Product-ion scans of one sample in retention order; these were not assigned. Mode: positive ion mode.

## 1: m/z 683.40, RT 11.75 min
1. 60.36|4
2. 126.06|4
3. 176.10|5
4. 226.96|8
5. 281.05|5
6. 317.14|4
7. 391.15|4
8. 485.89|4
9. 498.90|4
10. 500.19|4
11. 613.33|11
12. 664.44|4
13. 678.70|6
14. 681.33|5
15. 681.41|5
16. 681.55|7
17. 683.43|100
18. 683.56|6

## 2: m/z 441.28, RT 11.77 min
1. 177.11|8
2. 202.12|8
3. 233.78|7
4. 275.10|8
5. 283.13|9
6. 287.17|8
7. 305.97|8
8. 318.84|8
9. 371.16|8
10. 423.33|7
11. 438.24|30
12. 438.35|7
13. 439.14|7
14. 439.24|13
15. 439.34|10
16. 441.21|11
17. 441.29|100
18. 441.34|9

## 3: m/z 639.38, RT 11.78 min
1. 93.05|6
2. 122.10|7
3. 137.11|6
4. 200.95|8
5. 226.95|12
6. 289.08|7
7. 312.29|6
8. 362.92|10
9. 364.18|6
10. 436.94|10
11. 475.19|6
12. 574.52|6
13. 602.86|7
14. 606.34|6
15. 636.44|6
16. 637.40|7
17. 637.49|11
18. 639.40|100

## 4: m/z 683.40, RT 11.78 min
1. 111.04|5
2. 150.12|6
3. 158.97|6
4. 226.95|7
5. 243.94|5
6. 325.07|7
7. 350.95|6
8. 350.99|6
9. 379.92|8
10. 399.32|6
11. 439.19|6
12. 441.21|5
13. 522.60|6
14. 613.34|6
15. 681.47|5
16. 681.57|11
17. 683.43|100
18. 683.65|8

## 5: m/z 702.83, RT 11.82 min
1. 147.12|6
2. 158.96|26
3. 226.95|46
4. 228.96|6
5. 289.10|9
6. 294.94|15
7. 345.17|8
8. 361.13|6
9. 362.93|26
10. 401.22|9
11. 402.23|8
12. 430.91|100
13. 498.90|16
14. 566.89|18
15. 634.88|7
16. 699.60|6
17. 702.58|9
18. 702.86|9

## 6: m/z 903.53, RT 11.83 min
1. 158.96|14
2. 226.95|100
3. 249.19|11
4. 294.94|12
5. 351.07|10
6. 362.92|23
7. 364.95|11
8. 379.92|10
9. 430.91|18
10. 498.90|10
11. 529.05|10
12. 634.87|23
13. 702.85|13
14. 770.84|27
15. 838.85|15
16. 886.68|11
17. 899.71|10
18. 903.56|50

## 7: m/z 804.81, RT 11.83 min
1. 158.96|10
2. 160.34|11
3. 226.95|100
4. 274.98|12
5. 309.01|10
6. 362.93|27
7. 430.91|13
8. 431.92|10
9. 469.92|11
10. 498.90|27
11. 546.84|12
12. 566.89|27
13. 634.88|18
14. 673.88|13
15. 740.92|12
16. 801.57|11
17. 804.54|13
18. 804.85|11

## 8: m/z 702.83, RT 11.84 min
1. 158.96|38
2. 226.95|71
3. 265.96|14
4. 289.10|19
5. 305.08|10
6. 345.16|22
7. 361.14|13
8. 362.93|24
9. 401.23|8
10. 430.91|100
11. 431.91|19
12. 498.89|39
13. 566.89|11
14. 569.32|11
15. 634.86|9
16. 634.91|10
17. 699.48|9
18. 702.84|8

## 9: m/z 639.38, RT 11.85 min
1. 122.09|6
2. 226.95|12
3. 232.97|6
4. 265.97|11
5. 271.16|8
6. 283.27|10
7. 284.27|6
8. 287.15|6
9. 310.32|6
10. 311.94|8
11. 320.87|6
12. 362.94|6
13. 376.93|7
14. 569.31|11
15. 570.31|6
16. 573.36|7
17. 637.52|7
18. 639.40|100

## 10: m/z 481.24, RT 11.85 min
1. 121.06|5
2. 151.03|5
3. 158.96|10
4. 209.04|5
5. 226.26|5
6. 228.22|6
7. 247.06|5
8. 270.27|5
9. 333.72|4
10. 411.01|5
11. 411.72|4
12. 417.34|6
13. 441.30|26
14. 442.29|5
15. 444.77|5
16. 446.78|5
17. 479.49|5
18. 481.26|100

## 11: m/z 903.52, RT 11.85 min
1. 150.92|12
2. 188.07|12
3. 226.95|100
4. 265.96|13
5. 293.29|12
6. 315.23|13
7. 320.88|13
8. 362.93|17
9. 391.92|13
10. 430.91|19
11. 498.90|17
12. 566.88|15
13. 634.88|18
14. 702.86|21
15. 771.48|13
16. 900.75|13
17. 901.66|12
18. 903.56|66

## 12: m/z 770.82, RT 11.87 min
1. 158.96|62
2. 226.95|100
3. 227.95|11
4. 264.97|11
5. 265.96|12
6. 362.93|56
7. 397.09|11
8. 430.91|89
9. 498.90|56
10. 499.91|12
11. 566.89|64
12. 567.90|12
13. 568.88|12
14. 634.87|38
15. 702.86|31
16. 768.61|14
17. 770.47|12
18. 770.85|19

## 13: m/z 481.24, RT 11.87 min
1. 177.12|4
2. 209.03|4
3. 243.94|6
4. 246.47|4
5. 261.14|4
6. 280.97|4
7. 284.29|4
8. 342.06|5
9. 349.19|4
10. 365.90|5
11. 416.19|5
12. 441.30|10
13. 470.84|6
14. 478.28|6
15. 478.33|6
16. 479.24|11
17. 481.26|100
18. 481.50|5

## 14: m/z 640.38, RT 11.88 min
1. 134.10|19
2. 157.06|20
3. 197.97|29
4. 226.95|37
5. 265.96|27
6. 283.26|23
7. 362.92|23
8. 370.85|21
9. 507.89|18
10. 520.58|21
11. 531.29|17
12. 555.30|21
13. 569.31|59
14. 570.31|34
15. 571.33|21
16. 573.33|17
17. 640.41|100
18. 640.61|20

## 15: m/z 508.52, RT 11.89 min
1. 256.26|3
2. 257.26|3
3. 304.97|5
4. 362.24|3
5. 371.18|3
6. 437.24|7
7. 438.24|3
8. 439.14|3
9. 441.30|5
10. 442.29|6
11. 505.54|6
12. 506.52|3
13. 506.55|8
14. 508.33|14
15. 508.49|4
16. 508.55|69
17. 508.58|100
18. 508.80|3

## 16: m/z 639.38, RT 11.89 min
1. 129.99|5
2. 130.16|6
3. 158.96|8
4. 189.08|5
5. 227.96|8
6. 265.97|6
7. 282.31|6
8. 283.26|8
9. 311.29|12
10. 401.94|7
11. 449.27|6
12. 570.33|7
13. 606.40|5
14. 622.64|6
15. 636.42|6
16. 636.46|5
17. 637.46|6
18. 639.41|100

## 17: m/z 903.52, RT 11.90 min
1. 120.27|9
2. 158.96|15
3. 211.11|9
4. 226.95|100
5. 227.95|12
6. 243.94|9
7. 265.96|12
8. 294.94|18
9. 362.93|12
10. 430.92|46
11. 480.23|10
12. 558.94|11
13. 566.89|13
14. 634.88|19
15. 703.85|12
16. 770.84|9
17. 901.50|9
18. 903.56|34

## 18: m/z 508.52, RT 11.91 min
1. 135.00|3
2. 171.06|5
3. 226.96|5
4. 256.26|11
5. 265.96|4
6. 281.11|3
7. 284.30|5
8. 371.16|5
9. 391.20|3
10. 437.24|7
11. 441.29|10
12. 442.31|5
13. 466.49|4
14. 505.54|8
15. 506.55|10
16. 508.33|17
17. 508.55|100
18. 508.58|97

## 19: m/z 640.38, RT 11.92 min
1. 165.01|18
2. 226.95|46
3. 243.95|17
4. 270.99|20
5. 282.31|30
6. 348.16|18
7. 352.90|17
8. 364.92|19
9. 437.18|21
10. 469.93|22
11. 470.25|17
12. 537.60|18
13. 569.31|32
14. 570.32|21
15. 592.31|21
16. 620.67|18
17. 638.67|27
18. 640.41|100

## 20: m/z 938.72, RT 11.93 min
1. 135.16|18
2. 158.96|27
3. 165.01|12
4. 226.95|100
5. 263.11|11
6. 342.91|12
7. 399.12|13
8. 430.91|21
9. 469.92|17
10. 498.90|23
11. 522.60|19
12. 523.59|14
13. 566.90|13
14. 634.88|13
15. 770.86|16
16. 804.23|18
17. 804.86|11
18. 838.89|12

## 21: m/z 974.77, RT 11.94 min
1. 226.95|100
2. 242.92|11
3. 252.88|9
4. 265.96|13
5. 294.94|26
6. 362.92|37
7. 363.93|11
8. 401.95|10
9. 430.91|29
10. 566.89|25
11. 634.87|16
12. 702.86|32
13. 770.85|24
14. 838.84|35
15. 840.84|11
16. 906.81|15
17. 948.78|9
18. 974.70|32

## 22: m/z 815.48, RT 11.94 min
1. 135.00|9
2. 150.13|11
3. 211.09|8
4. 226.96|12
5. 228.96|10
6. 231.06|10
7. 232.98|10
8. 270.00|9
9. 277.17|9
10. 305.17|9
11. 474.93|10
12. 591.56|10
13. 623.27|8
14. 633.34|10
15. 810.19|9
16. 815.51|100
17. 815.65|9
18. 815.77|9

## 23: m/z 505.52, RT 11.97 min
1. 256.26|45
2. 256.34|22
3. 257.26|40
4. 259.11|30
5. 265.96|28
6. 267.17|24
7. 301.00|22
8. 317.12|20
9. 320.87|27
10. 354.38|23
11. 381.20|22
12. 437.23|64
13. 443.23|21
14. 459.21|25
15. 503.28|33
16. 503.32|24
17. 505.33|21
18. 505.55|100

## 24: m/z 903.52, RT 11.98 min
1. 226.95|100
2. 362.92|25
3. 363.93|15
4. 378.91|9
5. 395.28|10
6. 397.22|9
7. 430.92|23
8. 498.90|13
9. 556.87|12
10. 566.89|9
11. 634.88|34
12. 635.88|9
13. 701.74|9
14. 702.86|16
15. 770.86|13
16. 771.86|9
17. 901.52|8
18. 903.57|26

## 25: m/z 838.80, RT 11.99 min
1. 122.10|10
2. 155.07|9
3. 158.96|26
4. 208.05|10
5. 226.95|100
6. 315.16|10
7. 323.04|11
8. 362.93|35
9. 430.91|22
10. 498.90|18
11. 566.89|36
12. 634.88|19
13. 673.88|10
14. 702.86|36
15. 736.81|11
16. 770.84|21
17. 771.48|17
18. 838.68|10

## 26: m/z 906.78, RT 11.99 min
1. 148.73|11
2. 158.96|8
3. 226.95|100
4. 294.95|10
5. 321.02|8
6. 363.93|10
7. 460.86|11
8. 498.90|14
9. 566.88|17
10. 634.88|27
11. 702.86|19
12. 770.84|8
13. 771.86|11
14. 773.02|9
15. 903.56|17
16. 904.58|13
17. 906.56|9
18. 906.85|8

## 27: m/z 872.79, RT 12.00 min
1. 226.95|100
2. 227.01|10
3. 265.96|11
4. 294.94|12
5. 333.95|14
6. 362.92|26
7. 430.91|41
8. 442.77|11
9. 469.92|16
10. 498.90|20
11. 516.31|12
12. 566.89|11
13. 605.89|13
14. 702.85|31
15. 830.29|13
16. 869.82|13
17. 870.57|11
18. 872.81|10

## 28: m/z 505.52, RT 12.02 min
1. 129.99|26
2. 199.09|26
3. 256.26|96
4. 284.29|100
5. 370.19|25
6. 388.85|41
7. 407.46|27
8. 410.43|23
9. 437.23|67
10. 438.23|32
11. 439.15|24
12. 441.30|28
13. 442.25|29
14. 459.21|32
15. 502.57|25
16. 503.28|31
17. 505.33|30
18. 505.55|50

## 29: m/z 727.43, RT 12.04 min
1. 158.96|5
2. 172.11|6
3. 189.16|5
4. 219.13|5
5. 226.95|17
6. 252.87|6
7. 320.86|6
8. 347.26|5
9. 416.98|6
10. 430.91|8
11. 498.89|6
12. 591.55|5
13. 592.78|6
14. 685.43|10
15. 725.43|10
16. 725.59|8
17. 727.46|100
18. 727.58|7

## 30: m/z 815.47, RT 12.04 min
1. 52.73|9
2. 137.01|9
3. 150.12|9
4. 151.13|8
5. 226.95|44
6. 253.06|8
7. 294.93|8
8. 337.14|8
9. 362.93|18
10. 430.91|13
11. 455.31|9
12. 472.92|10
13. 677.09|8
14. 744.39|9
15. 813.50|12
16. 813.64|11
17. 815.51|100
18. 815.76|8

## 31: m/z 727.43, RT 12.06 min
1. 158.97|9
2. 226.95|11
3. 265.97|7
4. 304.99|8
5. 309.34|7
6. 456.84|10
7. 459.94|7
8. 556.08|7
9. 590.55|7
10. 595.88|7
11. 637.51|7
12. 658.36|9
13. 685.43|35
14. 686.44|17
15. 725.50|9
16. 725.60|11
17. 725.68|12
18. 727.46|100

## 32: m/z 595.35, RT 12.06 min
1. 226.95|18
2. 252.88|8
3. 294.95|6
4. 303.49|5
5. 322.88|6
6. 331.18|5
7. 388.85|6
8. 449.24|6
9. 511.41|8
10. 525.28|23
11. 531.54|6
12. 538.58|7
13. 553.45|6
14. 554.45|7
15. 555.45|6
16. 556.46|6
17. 595.38|100
18. 595.65|8

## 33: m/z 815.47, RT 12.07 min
1. 89.74|9
2. 150.13|15
3. 151.13|10
4. 158.97|15
5. 217.10|10
6. 218.15|10
7. 226.95|17
8. 228.34|9
9. 292.97|10
10. 298.97|10
11. 362.93|15
12. 524.84|10
13. 529.87|10
14. 726.45|10
15. 813.51|12
16. 813.63|17
17. 815.51|100
18. 815.75|10

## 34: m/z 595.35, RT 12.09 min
1. 178.56|6
2. 184.90|6
3. 186.09|6
4. 226.95|15
5. 227.12|6
6. 254.28|11
7. 325.11|6
8. 362.93|13
9. 456.91|6
10. 525.28|19
11. 526.28|7
12. 529.33|6
13. 530.53|9
14. 553.45|15
15. 554.45|17
16. 555.45|9
17. 576.57|8
18. 595.38|100

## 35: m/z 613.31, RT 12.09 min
1. 108.08|26
2. 158.97|13
3. 226.95|9
4. 254.28|8
5. 282.32|7
6. 338.83|9
7. 346.88|7
8. 378.35|9
9. 463.90|8
10. 569.46|10
11. 570.33|7
12. 576.89|10
13. 581.36|10
14. 611.21|11
15. 611.33|9
16. 611.42|7
17. 613.34|100
18. 613.55|15

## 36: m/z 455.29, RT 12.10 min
1. 156.14|4
2. 203.91|4
3. 216.92|6
4. 303.11|4
5. 315.15|10
6. 316.92|4
7. 320.86|6
8. 320.95|6
9. 352.28|8
10. 385.18|4
11. 399.22|4
12. 419.25|4
13. 447.62|4
14. 453.23|10
15. 453.28|6
16. 455.22|6
17. 455.28|55
18. 455.31|100

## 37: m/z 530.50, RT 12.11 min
1. 136.11|4
2. 158.96|4
3. 226.95|29
4. 239.09|5
5. 240.93|4
6. 244.95|5
7. 294.95|4
8. 324.00|4
9. 331.18|5
10. 359.21|4
11. 363.17|7
12. 363.95|4
13. 411.91|4
14. 482.51|4
15. 486.26|4
16. 528.55|7
17. 530.32|5
18. 530.53|100

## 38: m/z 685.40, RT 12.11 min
1. 84.25|5
2. 150.13|10
3. 158.96|8
4. 226.95|19
5. 265.97|10
6. 294.94|8
7. 364.94|5
8. 371.22|5
9. 448.96|5
10. 469.89|5
11. 498.90|5
12. 662.76|5
13. 681.56|6
14. 682.00|5
15. 683.43|92
16. 685.30|5
17. 685.36|8
18. 685.43|100

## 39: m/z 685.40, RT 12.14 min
1. 61.78|3
2. 158.97|5
3. 209.04|3
4. 221.09|3
5. 223.06|3
6. 226.95|8
7. 242.92|3
8. 243.14|3
9. 283.04|3
10. 294.94|3
11. 311.30|3
12. 469.92|4
13. 541.50|3
14. 614.37|3
15. 681.56|4
16. 682.58|3
17. 683.43|47
18. 685.44|100

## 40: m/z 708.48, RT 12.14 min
1. 226.95|18
2. 243.93|13
3. 401.94|13
4. 430.92|13
5. 439.20|26
6. 440.21|18
7. 440.22|17
8. 495.27|58
9. 496.27|36
10. 497.27|15
11. 551.33|46
12. 552.34|16
13. 607.38|27
14. 663.45|59
15. 664.47|29
16. 705.43|14
17. 705.80|20
18. 708.51|100

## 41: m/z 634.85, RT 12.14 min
1. 123.10|13
2. 125.11|10
3. 158.96|92
4. 226.85|8
5. 226.95|100
6. 227.96|20
7. 282.33|8
8. 294.94|15
9. 362.93|45
10. 364.93|8
11. 430.91|50
12. 431.92|12
13. 498.90|12
14. 500.90|8
15. 566.89|9
16. 569.31|19
17. 631.58|10
18. 634.46|10

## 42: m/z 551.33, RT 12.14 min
1. 131.17|7
2. 149.13|6
3. 256.27|9
4. 305.15|5
5. 331.17|6
6. 481.26|22
7. 482.26|11
8. 508.55|100
9. 509.02|6
10. 509.55|40
11. 510.55|11
12. 548.61|6
13. 549.21|5
14. 549.34|9
15. 549.40|6
16. 551.36|61
17. 551.47|9
18. 551.63|12

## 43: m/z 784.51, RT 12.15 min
1. 53.92|12
2. 55.40|9
3. 64.97|10
4. 69.75|9
5. 96.88|10
6. 122.10|100
7. 123.10|11
8. 216.84|9
9. 226.95|47
10. 242.92|12
11. 243.94|10
12. 277.15|9
13. 362.93|16
14. 447.91|15
15. 515.37|10
16. 583.88|8
17. 651.88|11
18. 781.52|12

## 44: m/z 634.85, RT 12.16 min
1. 158.96|61
2. 167.00|10
3. 226.95|88
4. 265.96|14
5. 362.93|57
6. 363.93|18
7. 364.39|9
8. 430.91|100
9. 434.09|9
10. 465.20|12
11. 469.94|9
12. 498.90|17
13. 548.99|10
14. 569.31|25
15. 570.31|10
16. 601.87|10
17. 631.57|18
18. 632.56|14

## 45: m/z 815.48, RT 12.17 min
1. 129.99|6
2. 133.66|8
3. 150.13|29
4. 158.96|20
5. 187.08|7
6. 226.95|19
7. 227.95|8
8. 265.97|13
9. 326.17|9
10. 432.93|6
11. 469.36|7
12. 512.92|8
13. 515.89|8
14. 632.80|7
15. 677.45|7
16. 772.58|7
17. 813.64|12
18. 815.51|100

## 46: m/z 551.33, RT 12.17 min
1. 122.10|8
2. 129.98|8
3. 156.07|8
4. 201.08|9
5. 284.30|15
6. 285.30|9
7. 481.26|18
8. 494.15|9
9. 508.54|100
10. 509.55|43
11. 510.56|12
12. 548.59|12
13. 549.58|8
14. 551.24|8
15. 551.36|99
16. 551.49|9
17. 551.58|12
18. 551.63|21

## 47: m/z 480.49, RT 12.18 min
1. 158.97|2
2. 209.05|2
3. 219.96|2
4. 228.23|5
5. 256.26|7
6. 257.27|5
7. 277.02|2
8. 340.35|2
9. 362.75|2
10. 411.15|2
11. 441.30|6
12. 442.30|2
13. 477.23|3
14. 478.28|3
15. 480.25|2
16. 480.30|2
17. 480.51|100
18. 480.66|2

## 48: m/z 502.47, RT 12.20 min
1. 158.96|5
2. 159.97|4
3. 171.06|3
4. 226.95|25
5. 227.95|10
6. 228.95|5
7. 237.12|3
8. 256.96|4
9. 355.23|4
10. 388.85|4
11. 411.24|4
12. 437.24|11
13. 459.22|11
14. 497.30|3
15. 500.53|7
16. 502.35|5
17. 502.50|100
18. 502.61|3

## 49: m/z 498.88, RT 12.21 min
1. 90.98|6
2. 158.97|23
3. 162.30|5
4. 226.95|100
5. 227.96|6
6. 291.14|5
7. 294.94|5
8. 362.92|16
9. 388.85|5
10. 428.74|5
11. 430.91|11
12. 435.28|5
13. 455.31|7
14. 456.45|5
15. 496.57|8
16. 497.24|5
17. 497.30|11
18. 499.26|5

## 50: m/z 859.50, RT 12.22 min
1. 158.97|9
2. 209.05|10
3. 216.92|18
4. 226.95|39
5. 243.94|17
6. 246.98|9
7. 320.87|9
8. 362.92|12
9. 388.87|9
10. 389.85|9
11. 401.93|11
12. 430.92|13
13. 441.30|14
14. 616.81|10
15. 624.84|9
16. 702.91|10
17. 856.49|10
18. 859.54|100

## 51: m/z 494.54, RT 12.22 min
1. 107.61|11
2. 122.10|13
3. 158.96|10
4. 193.16|11
5. 226.95|33
6. 241.09|10
7. 256.26|10
8. 294.94|10
9. 408.80|10
10. 410.16|9
11. 430.17|9
12. 447.77|9
13. 455.32|26
14. 489.84|10
15. 491.30|15
16. 491.90|9
17. 492.28|10
18. 494.56|100

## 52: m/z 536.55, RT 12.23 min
1. 104.98|4
2. 129.99|4
3. 265.97|9
4. 281.05|8
5. 281.37|4
6. 283.05|4
7. 284.29|16
8. 299.06|5
9. 340.36|4
10. 354.40|4
11. 415.03|5
12. 458.95|4
13. 492.55|6
14. 505.09|4
15. 508.55|5
16. 533.36|5
17. 534.57|7
18. 536.58|100

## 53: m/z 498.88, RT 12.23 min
1. 139.11|7
2. 150.15|8
3. 158.96|31
4. 188.80|7
5. 197.98|7
6. 221.62|7
7. 226.95|100
8. 227.95|9
9. 294.94|20
10. 320.87|7
11. 362.93|20
12. 364.93|11
13. 455.31|7
14. 463.78|7
15. 495.57|22
16. 496.25|9
17. 496.79|9
18. 499.25|9

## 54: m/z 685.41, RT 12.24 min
1. 94.07|7
2. 158.96|6
3. 226.95|12
4. 238.95|6
5. 242.92|6
6. 246.12|8
7. 332.19|6
8. 378.94|6
9. 491.19|6
10. 518.94|6
11. 561.44|6
12. 621.33|6
13. 637.77|6
14. 682.56|9
15. 683.44|100
16. 685.36|7
17. 685.44|53
18. 685.58|6

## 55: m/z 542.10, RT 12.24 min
1. 158.96|18
2. 200.95|21
3. 213.43|24
4. 269.88|19
5. 270.98|32
6. 330.86|19
7. 390.23|18
8. 492.56|21
9. 493.56|23
10. 494.53|19
11. 502.50|87
12. 503.50|23
13. 504.50|22
14. 539.30|22
15. 539.55|27
16. 540.56|22
17. 541.86|21
18. 542.12|100

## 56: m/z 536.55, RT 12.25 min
1. 129.99|5
2. 149.05|6
3. 158.96|5
4. 265.96|17
5. 281.05|19
6. 282.05|6
7. 284.29|12
8. 285.29|6
9. 299.07|8
10. 341.02|6
11. 401.93|7
12. 492.55|8
13. 503.10|10
14. 508.55|5
15. 519.13|5
16. 534.56|5
17. 536.32|7
18. 536.58|100

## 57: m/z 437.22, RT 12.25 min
1. 135.00|4
2. 176.09|5
3. 203.13|5
4. 220.07|5
5. 232.97|5
6. 299.98|5
7. 300.96|6
8. 315.11|6
9. 369.09|5
10. 369.99|5
11. 371.16|7
12. 371.84|5
13. 388.86|5
14. 434.26|9
15. 435.27|8
16. 436.96|5
17. 437.11|6
18. 437.23|100

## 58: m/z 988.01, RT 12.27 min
1. 158.96|21
2. 226.95|20
3. 265.96|10
4. 294.94|9
5. 362.93|23
6. 430.92|14
7. 469.93|8
8. 480.51|100
9. 481.52|21
10. 482.53|15
11. 508.54|67
12. 509.55|22
13. 509.60|12
14. 610.90|9
15. 750.75|9
16. 938.31|10
17. 987.79|9
18. 988.05|10

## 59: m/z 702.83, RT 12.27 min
1. 136.07|4
2. 158.96|20
3. 197.98|5
4. 226.95|71
5. 227.95|8
6. 248.15|5
7. 265.96|8
8. 294.94|10
9. 344.14|5
10. 362.93|42
11. 368.98|5
12. 401.93|7
13. 430.91|100
14. 431.92|9
15. 498.90|26
16. 566.89|27
17. 567.90|8
18. 700.43|5

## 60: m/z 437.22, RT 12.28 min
1. 144.05|8
2. 231.08|4
3. 236.99|4
4. 263.12|5
5. 301.01|5
6. 326.13|5
7. 351.15|5
8. 353.11|5
9. 367.19|5
10. 393.29|5
11. 434.17|4
12. 434.29|9
13. 435.14|5
14. 435.22|4
15. 435.28|11
16. 437.24|100

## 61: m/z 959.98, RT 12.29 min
1. 135.00|8
2. 158.96|15
3. 226.95|23
4. 257.10|9
5. 311.29|11
6. 362.93|9
7. 379.92|9
8. 401.94|9
9. 430.91|14
10. 446.10|9
11. 455.32|8
12. 480.51|100
13. 481.51|38
14. 482.51|11
15. 498.90|12
16. 563.93|10
17. 566.89|11
18. 924.32|9

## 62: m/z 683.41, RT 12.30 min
1. 150.13|5
2. 158.96|7
3. 173.08|11
4. 175.13|7
5. 184.99|5
6. 226.95|14
7. 437.23|5
8. 462.72|4
9. 536.58|6
10. 545.19|4
11. 619.45|5
12. 619.52|6
13. 639.91|4
14. 652.95|5
15. 680.49|5
16. 681.57|10
17. 681.85|5
18. 683.43|100

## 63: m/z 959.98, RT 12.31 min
1. 216.92|6
2. 217.11|7
3. 226.95|13
4. 320.87|6
5. 334.07|6
6. 352.81|6
7. 362.93|13
8. 420.90|7
9. 420.97|7
10. 430.91|12
11. 432.92|6
12. 455.31|10
13. 480.45|7
14. 480.51|100
15. 481.51|18
16. 482.52|15
17. 887.72|6
18. 959.67|13

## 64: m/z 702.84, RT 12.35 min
1. 156.99|5
2. 158.96|30
3. 226.95|65
4. 227.63|5
5. 265.96|5
6. 293.26|5
7. 362.93|57
8. 363.93|6
9. 401.93|8
10. 430.91|100
11. 431.92|16
12. 498.90|28
13. 499.90|6
14. 500.93|8
15. 566.89|25
16. 699.55|7
17. 702.59|7
18. 702.86|8

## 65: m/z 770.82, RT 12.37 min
1. 129.99|20
2. 158.96|46
3. 226.95|100
4. 228.95|8
5. 258.10|9
6. 291.29|9
7. 321.87|8
8. 323.31|8
9. 362.93|42
10. 407.88|9
11. 430.91|40
12. 461.06|9
13. 469.92|11
14. 496.97|9
15. 498.90|57
16. 566.89|38
17. 634.87|25
18. 702.86|17

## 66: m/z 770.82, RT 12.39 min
1. 158.97|14
2. 226.95|100
3. 227.95|17
4. 294.94|13
5. 359.88|10
6. 362.92|31
7. 401.94|14
8. 427.31|11
9. 430.91|71
10. 498.90|55
11. 499.90|12
12. 518.62|9
13. 566.89|42
14. 634.87|98
15. 635.87|12
16. 702.85|27
17. 767.53|11
18. 770.85|31

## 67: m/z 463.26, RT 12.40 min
1. 156.07|9
2. 158.96|23
3. 182.19|10
4. 186.08|10
5. 190.09|11
6. 226.95|46
7. 228.24|12
8. 293.18|10
9. 326.96|9
10. 337.16|9
11. 393.20|28
12. 398.02|9
13. 419.32|12
14. 439.26|9
15. 461.28|18
16. 461.32|13
17. 463.20|9
18. 463.28|100

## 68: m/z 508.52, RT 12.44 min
1. 228.24|3
2. 256.27|5
3. 284.30|4
4. 371.16|6
5. 375.21|3
6. 437.24|6
7. 438.24|6
8. 441.25|3
9. 441.29|6
10. 442.29|3
11. 466.50|4
12. 467.50|5
13. 469.37|4
14. 505.30|4
15. 505.54|15
16. 506.55|11
17. 508.33|10
18. 508.55|100

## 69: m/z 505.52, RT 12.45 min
1. 55.32|10
2. 202.93|12
3. 226.25|10
4. 226.95|10
5. 227.13|10
6. 232.13|12
7. 254.28|25
8. 256.26|36
9. 284.30|24
10. 300.99|17
11. 437.24|35
12. 438.23|15
13. 491.52|12
14. 502.49|33
15. 503.29|14
16. 503.50|36
17. 505.30|21
18. 505.55|100

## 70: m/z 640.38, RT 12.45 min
1. 105.18|14
2. 132.99|15
3. 136.11|17
4. 159.97|16
5. 226.95|28
6. 301.17|19
7. 311.29|23
8. 311.31|18
9. 362.93|15
10. 367.06|15
11. 401.93|21
12. 434.09|16
13. 520.57|17
14. 550.39|15
15. 637.38|17
16. 637.51|23
17. 638.67|15
18. 640.41|100

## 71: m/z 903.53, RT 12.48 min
1. 158.96|16
2. 226.95|100
3. 294.93|16
4. 333.97|11
5. 362.93|46
6. 401.93|12
7. 426.92|11
8. 430.92|40
9. 498.90|23
10. 566.88|13
11. 605.91|17
12. 634.87|38
13. 702.87|23
14. 703.86|14
15. 770.86|19
16. 838.83|24
17. 903.56|43
18. 903.74|12

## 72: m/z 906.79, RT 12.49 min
1. 158.96|14
2. 165.02|7
3. 226.95|100
4. 294.63|7
5. 311.31|7
6. 362.92|16
7. 430.91|27
8. 431.91|7
9. 498.90|14
10. 522.59|10
11. 566.88|9
12. 634.88|28
13. 702.86|14
14. 770.85|21
15. 771.85|10
16. 903.56|13
17. 904.56|10
18. 906.81|7

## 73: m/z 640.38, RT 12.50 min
1. 89.10|17
2. 122.10|14
3. 129.99|15
4. 136.11|18
5. 158.96|28
6. 226.95|45
7. 283.26|23
8. 299.99|15
9. 312.31|18
10. 315.16|17
11. 362.93|20
12. 435.95|16
13. 573.34|18
14. 575.38|15
15. 608.37|17
16. 637.45|17
17. 637.54|16
18. 640.41|100

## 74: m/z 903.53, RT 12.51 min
1. 158.96|20
2. 191.14|10
3. 218.92|9
4. 221.08|9
5. 226.95|100
6. 227.95|14
7. 257.12|10
8. 362.92|26
9. 371.93|9
10. 430.91|43
11. 498.90|17
12. 503.33|9
13. 566.90|13
14. 634.88|20
15. 636.88|8
16. 702.86|22
17. 770.85|20
18. 903.56|35

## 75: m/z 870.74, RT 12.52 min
1. 158.75|11
2. 158.96|27
3. 212.03|10
4. 226.94|100
5. 227.95|17
6. 288.28|10
7. 311.94|10
8. 329.23|16
9. 362.91|31
10. 388.83|10
11. 430.89|50
12. 491.33|11
13. 498.89|18
14. 523.52|11
15. 566.87|19
16. 702.84|12
17. 804.82|13
18. 804.92|12

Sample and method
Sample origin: Cyanobacteria
Acquired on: maXis
Preparation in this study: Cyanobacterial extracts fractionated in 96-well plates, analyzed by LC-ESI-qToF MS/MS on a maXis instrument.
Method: LC-ESI-qToF MS/MS, maXis
Title: Cyanobacteria
